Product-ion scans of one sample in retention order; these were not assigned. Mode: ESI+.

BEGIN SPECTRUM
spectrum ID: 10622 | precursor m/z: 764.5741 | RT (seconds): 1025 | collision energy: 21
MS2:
102.1277 | 100
764.5740 | 36
END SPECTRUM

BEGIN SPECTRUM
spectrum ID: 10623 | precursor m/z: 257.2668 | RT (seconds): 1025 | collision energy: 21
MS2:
56.0179 | 1
175.2033 | 1
195.0129 | 3
196.0056 | 2
257.2669 | 100
END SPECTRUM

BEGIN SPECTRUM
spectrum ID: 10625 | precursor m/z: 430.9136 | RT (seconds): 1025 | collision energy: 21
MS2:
60.0809 | 12
64.9774 | 17
98.9839 | 7
111.8568 | 4
158.9640 | 100
376.1855 | 4
397.0139 | 5
407.2213 | 5
430.9131 | 12
END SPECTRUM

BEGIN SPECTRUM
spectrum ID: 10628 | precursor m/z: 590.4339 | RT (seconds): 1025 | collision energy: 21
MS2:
76.9564 | 17
102.1277 | 100
173.8575 | 19
221.9690 | 17
293.8288 | 19
394.8855 | 15
590.4335 | 26
END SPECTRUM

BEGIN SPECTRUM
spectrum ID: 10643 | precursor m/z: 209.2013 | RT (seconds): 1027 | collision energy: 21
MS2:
149.0233 | 4
167.0338 | 1
209.2010 | 100
END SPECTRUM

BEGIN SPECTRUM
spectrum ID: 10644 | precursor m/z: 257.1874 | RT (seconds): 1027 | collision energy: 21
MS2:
115.0523 | 1
145.9103 | 1
155.0885 | 1
195.0120 | 2
257.1875 | 100
END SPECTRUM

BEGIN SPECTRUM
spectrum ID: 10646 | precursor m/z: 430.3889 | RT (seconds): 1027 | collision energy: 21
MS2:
51.9635 | 5
60.0809 | 12
64.9774 | 13
68.9895 | 4
98.9840 | 7
145.9693 | 5
158.0546 | 5
158.9640 | 100
185.2406 | 5
254.0492 | 5
272.0460 | 5
311.2939 | 6
387.1574 | 5
430.3892 | 9
END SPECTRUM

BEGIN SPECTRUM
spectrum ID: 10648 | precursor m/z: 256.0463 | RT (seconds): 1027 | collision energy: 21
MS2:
125.1073 | 9
194.0093 | 67
256.0461 | 100
END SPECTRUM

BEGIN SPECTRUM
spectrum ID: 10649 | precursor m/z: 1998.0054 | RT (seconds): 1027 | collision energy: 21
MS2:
162.8466 | 69
216.1360 | 72
284.1948 | 71
286.4662 | 70
298.8328 | 87
351.2479 | 84
355.9282 | 85
376.5102 | 69
420.4378 | 88
885.7275 | 94
1588.5814 | 100
1730.0151 | 85
END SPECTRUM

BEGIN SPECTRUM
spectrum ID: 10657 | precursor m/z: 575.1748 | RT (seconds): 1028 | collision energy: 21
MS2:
88.1123 | 76
102.1279 | 83
172.8438 | 100
220.7778 | 76
223.8465 | 78
416.4432 | 79
449.9072 | 79
END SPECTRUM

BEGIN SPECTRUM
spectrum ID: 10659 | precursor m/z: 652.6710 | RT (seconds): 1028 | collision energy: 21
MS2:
72.9478 | 18
88.1119 | 100
128.0759 | 18
207.8837 | 17
213.8498 | 17
218.1161 | 16
237.9310 | 17
252.7908 | 19
262.1244 | 18
END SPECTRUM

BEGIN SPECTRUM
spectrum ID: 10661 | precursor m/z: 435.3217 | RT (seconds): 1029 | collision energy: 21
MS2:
64.0304 | 19
64.9775 | 25
121.1589 | 18
158.1469 | 24
263.2975 | 21
435.3245 | 100
END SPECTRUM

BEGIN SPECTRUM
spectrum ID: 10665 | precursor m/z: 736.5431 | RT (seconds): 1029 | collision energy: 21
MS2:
222.2763 | 2
379.7124 | 3
551.3289 | 9
607.3899 | 10
663.4498 | 14
736.5423 | 100
END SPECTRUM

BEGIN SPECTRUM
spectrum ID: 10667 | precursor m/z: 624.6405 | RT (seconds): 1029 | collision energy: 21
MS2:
88.1121 | 100
153.0038 | 16
209.7623 | 18
221.0843 | 24
309.9016 | 22
423.3927 | 17
513.2569 | 36
566.5711 | 24
569.3156 | 18
END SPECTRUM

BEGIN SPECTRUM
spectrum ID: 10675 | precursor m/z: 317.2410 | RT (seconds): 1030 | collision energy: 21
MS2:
102.1277 | 100
120.0127 | 12
197.0762 | 13
220.8645 | 13
END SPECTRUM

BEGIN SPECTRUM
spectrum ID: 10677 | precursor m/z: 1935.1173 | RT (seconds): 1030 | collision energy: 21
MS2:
157.1409 | 79
164.8201 | 95
280.3107 | 99
346.3846 | 100
923.4233 | 94
END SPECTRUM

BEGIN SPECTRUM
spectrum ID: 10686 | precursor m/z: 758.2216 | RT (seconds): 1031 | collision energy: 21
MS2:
122.9851 | 3
123.0540 | 3
124.8338 | 3
141.8461 | 3
149.0448 | 8
181.9892 | 3
221.0838 | 5
225.0428 | 7
239.0944 | 3
240.1686 | 3
246.0054 | 3
281.0508 | 19
289.7218 | 3
299.0617 | 28
341.0179 | 7
344.9763 | 4
355.0708 | 13
359.0274 | 13
415.0355 | 15
429.0884 | 16
503.1050 | 13
749.2444 | 3
758.2217 | 100
END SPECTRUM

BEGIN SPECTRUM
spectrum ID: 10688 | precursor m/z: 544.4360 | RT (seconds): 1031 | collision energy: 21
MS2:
100.8735 | 82
108.1123 | 69
113.1485 | 80
154.1589 | 78
300.1995 | 82
366.9573 | 82
470.6951 | 100
END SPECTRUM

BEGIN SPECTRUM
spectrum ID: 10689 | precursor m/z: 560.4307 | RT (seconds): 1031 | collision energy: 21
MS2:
67.2732 | 41
78.6347 | 41
146.0361 | 43
170.1537 | 100
END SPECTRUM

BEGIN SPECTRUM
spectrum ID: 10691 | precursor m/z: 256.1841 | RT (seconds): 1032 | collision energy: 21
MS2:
125.1072 | 1
194.0093 | 4
256.1841 | 100
END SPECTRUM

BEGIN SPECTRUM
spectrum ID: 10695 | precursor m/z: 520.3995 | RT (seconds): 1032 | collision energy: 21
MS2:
74.0966 | 86
102.1277 | 100
335.2141 | 88
374.1868 | 87
384.6543 | 69
406.8225 | 77
482.2158 | 84
END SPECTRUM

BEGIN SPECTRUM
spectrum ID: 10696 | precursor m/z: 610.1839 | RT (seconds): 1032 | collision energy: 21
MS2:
102.1279 | 12
131.9405 | 8
138.1147 | 9
156.1687 | 9
191.8073 | 9
263.2129 | 8
299.0614 | 11
342.0224 | 8
355.0700 | 68
537.5343 | 17
605.1340 | 10
610.1843 | 100
END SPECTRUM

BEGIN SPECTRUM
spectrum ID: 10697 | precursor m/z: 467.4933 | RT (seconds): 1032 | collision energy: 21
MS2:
75.0997 | 100
77.0397 | 83
80.9988 | 82
108.1168 | 91
191.0961 | 97
308.8053 | 83
318.3095 | 94
453.9308 | 86
END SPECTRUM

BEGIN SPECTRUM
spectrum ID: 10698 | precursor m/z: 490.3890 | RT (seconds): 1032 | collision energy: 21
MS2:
72.1030 | 43
100.1122 | 100
101.0744 | 53
102.0094 | 53
171.8903 | 60
242.1173 | 47
378.1935 | 78
425.7358 | 49
END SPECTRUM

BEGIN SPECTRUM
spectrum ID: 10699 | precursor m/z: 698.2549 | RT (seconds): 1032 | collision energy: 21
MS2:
88.1119 | 23
114.8653 | 20
191.9711 | 22
203.0852 | 100
221.0848 | 50
225.0114 | 19
295.1035 | 46
296.8112 | 23
369.1220 | 35
547.0548 | 20
698.2538 | 81
END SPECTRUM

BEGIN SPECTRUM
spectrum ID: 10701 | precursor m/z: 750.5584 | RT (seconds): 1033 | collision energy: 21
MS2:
88.1120 | 100
750.5583 | 58
END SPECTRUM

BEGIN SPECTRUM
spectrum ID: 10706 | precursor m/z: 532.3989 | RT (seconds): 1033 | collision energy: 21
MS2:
62.9334 | 17
63.0719 | 18
82.9537 | 17
142.1227 | 100
146.0354 | 20
311.9326 | 19
514.5935 | 18
END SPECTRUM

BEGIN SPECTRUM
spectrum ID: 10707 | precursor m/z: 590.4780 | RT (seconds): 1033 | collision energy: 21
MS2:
76.9294 | 11
90.9409 | 10
102.1277 | 100
332.0003 | 11
END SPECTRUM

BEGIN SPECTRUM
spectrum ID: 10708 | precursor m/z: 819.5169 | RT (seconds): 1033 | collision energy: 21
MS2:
196.9807 | 80
561.1194 | 100
666.9111 | 90
686.0302 | 92
736.7211 | 93
END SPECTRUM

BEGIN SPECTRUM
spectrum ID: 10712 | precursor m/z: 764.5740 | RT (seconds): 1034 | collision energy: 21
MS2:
102.1277 | 100
764.5737 | 38
END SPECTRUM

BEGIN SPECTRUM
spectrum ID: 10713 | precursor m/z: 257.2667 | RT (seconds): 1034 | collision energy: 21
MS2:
97.0404 | 1
102.9595 | 1
126.1103 | 1
174.7972 | 1
195.0128 | 2
196.0049 | 1
245.2103 | 1
257.2668 | 100
END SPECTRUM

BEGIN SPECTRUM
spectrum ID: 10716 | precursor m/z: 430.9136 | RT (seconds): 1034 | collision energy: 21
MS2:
60.0808 | 14
63.0857 | 4
64.9773 | 10
98.9842 | 5
136.8769 | 4
158.9640 | 100
291.8537 | 4
302.3443 | 5
311.2927 | 5
430.9133 | 15
END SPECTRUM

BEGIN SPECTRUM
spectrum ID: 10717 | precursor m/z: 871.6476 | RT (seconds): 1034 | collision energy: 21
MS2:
94.1115 | 14
209.2010 | 100
279.8534 | 13
351.2197 | 14
724.9576 | 14
837.4995 | 16
END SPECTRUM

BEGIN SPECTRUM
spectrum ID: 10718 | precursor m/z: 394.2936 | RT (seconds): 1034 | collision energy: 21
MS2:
61.9529 | 25
62.0267 | 24
71.0852 | 26
82.1130 | 23
149.0226 | 26
150.0265 | 36
151.0298 | 29
166.1316 | 31
202.0654 | 47
209.1173 | 100
394.2986 | 45
END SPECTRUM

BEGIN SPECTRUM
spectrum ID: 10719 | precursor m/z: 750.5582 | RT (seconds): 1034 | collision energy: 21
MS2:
88.1121 | 100
105.9403 | 16
359.9009 | 15
472.8657 | 16
534.5083 | 14
542.7130 | 14
580.1065 | 15
582.1785 | 16
728.4614 | 15
END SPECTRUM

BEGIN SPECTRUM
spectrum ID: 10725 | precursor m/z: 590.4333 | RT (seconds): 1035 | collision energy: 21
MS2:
79.0278 | 14
102.1275 | 100
164.0092 | 14
178.9561 | 15
590.4305 | 20
END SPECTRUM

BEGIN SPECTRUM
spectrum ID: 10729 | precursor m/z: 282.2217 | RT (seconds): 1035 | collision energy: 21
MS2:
74.0382 | 4
100.9517 | 4
164.8079 | 4
215.0072 | 4
265.2527 | 4
273.7456 | 4
282.2217 | 100
END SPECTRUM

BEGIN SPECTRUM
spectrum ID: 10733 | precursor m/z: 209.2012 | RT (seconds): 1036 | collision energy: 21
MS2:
149.0233 | 4
167.0340 | 1
209.2011 | 100
END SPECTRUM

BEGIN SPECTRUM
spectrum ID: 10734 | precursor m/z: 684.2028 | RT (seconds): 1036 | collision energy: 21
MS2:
73.0467 | 5
98.0779 | 5
103.8685 | 4
109.9603 | 5
112.9502 | 4
115.8752 | 4
136.9300 | 4
203.0853 | 20
211.0350 | 4
221.0846 | 9
225.0431 | 9
239.0953 | 5
241.0439 | 4
269.9144 | 4
281.0500 | 6
340.8605 | 4
341.0179 | 14
355.0703 | 24
359.0288 | 17
369.3296 | 4
370.4580 | 4
392.6515 | 4
429.0881 | 36
684.2034 | 100
END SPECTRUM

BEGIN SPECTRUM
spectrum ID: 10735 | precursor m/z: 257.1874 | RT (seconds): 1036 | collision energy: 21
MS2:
53.0444 | 1
88.0760 | 1
192.9799 | 1
195.0123 | 3
257.1876 | 100
END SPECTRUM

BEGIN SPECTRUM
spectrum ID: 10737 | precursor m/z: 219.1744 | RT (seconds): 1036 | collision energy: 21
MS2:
76.8754 | 2
163.0751 | 2
177.0912 | 3
219.1742 | 100
END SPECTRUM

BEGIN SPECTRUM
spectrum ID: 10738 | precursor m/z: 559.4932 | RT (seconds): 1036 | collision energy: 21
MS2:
208.7552 | 70
291.7003 | 59
317.1734 | 73
517.4467 | 100
537.1290 | 69
END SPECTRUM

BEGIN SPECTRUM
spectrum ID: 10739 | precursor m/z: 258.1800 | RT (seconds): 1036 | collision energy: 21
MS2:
55.0840 | 3
56.0179 | 3
165.0231 | 3
191.7968 | 3
196.0046 | 8
258.1790 | 100
END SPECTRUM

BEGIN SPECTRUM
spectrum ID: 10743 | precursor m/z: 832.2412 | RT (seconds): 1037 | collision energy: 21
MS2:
149.0449 | 9
168.9291 | 5
221.0846 | 11
234.2020 | 5
281.0519 | 7
299.0620 | 14
355.0701 | 47
356.0714 | 6
415.0371 | 10
429.0888 | 7
481.4751 | 5
503.1069 | 4
832.2372 | 100
END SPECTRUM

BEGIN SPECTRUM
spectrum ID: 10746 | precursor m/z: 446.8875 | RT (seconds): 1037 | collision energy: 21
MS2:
149.0235 | 100
174.9375 | 64
239.2703 | 49
446.8854 | 65
END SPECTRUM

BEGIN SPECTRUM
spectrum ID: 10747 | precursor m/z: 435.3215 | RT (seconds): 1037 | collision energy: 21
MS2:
53.0296 | 87
63.0944 | 97
84.1144 | 92
149.9992 | 99
237.1066 | 97
255.2067 | 100
265.8352 | 100
283.9105 | 99
321.0282 | 98
373.7846 | 97
410.7594 | 97
428.2771 | 95
END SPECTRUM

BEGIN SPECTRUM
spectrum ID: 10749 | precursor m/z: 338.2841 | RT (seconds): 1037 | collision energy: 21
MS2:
256.2635 | 88
303.3046 | 12
321.3154 | 17
338.2864 | 100
END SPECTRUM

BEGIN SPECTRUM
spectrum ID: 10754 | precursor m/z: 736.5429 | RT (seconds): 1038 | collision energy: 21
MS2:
80.8745 | 3
104.9538 | 3
109.0378 | 3
495.2635 | 5
551.3292 | 6
607.3903 | 12
663.4529 | 9
701.7560 | 3
736.5422 | 100
END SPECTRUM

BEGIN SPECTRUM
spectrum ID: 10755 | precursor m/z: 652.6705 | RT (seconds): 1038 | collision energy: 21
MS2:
88.1120 | 100
196.1555 | 6
199.9738 | 7
362.8754 | 8
652.6730 | 44
END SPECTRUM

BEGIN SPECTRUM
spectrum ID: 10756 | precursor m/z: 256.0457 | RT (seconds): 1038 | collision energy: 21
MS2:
125.1074 | 11
194.0093 | 61
256.0461 | 100
END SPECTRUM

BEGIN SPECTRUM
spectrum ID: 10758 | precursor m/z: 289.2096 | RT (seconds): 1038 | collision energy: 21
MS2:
88.1121 | 100
124.9839 | 10
252.9874 | 11
END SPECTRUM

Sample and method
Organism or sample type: Homo sapiens; human cytomegalovirus
Acquired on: Thermo Orbitrap Exploris 240
Material: cultured primary fibroblast cells
Method: positive mode, reversed phase C18
Time: 72 hours post infection
Treatment: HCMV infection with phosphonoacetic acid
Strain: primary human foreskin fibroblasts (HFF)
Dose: 100 ug/mL
Dataset: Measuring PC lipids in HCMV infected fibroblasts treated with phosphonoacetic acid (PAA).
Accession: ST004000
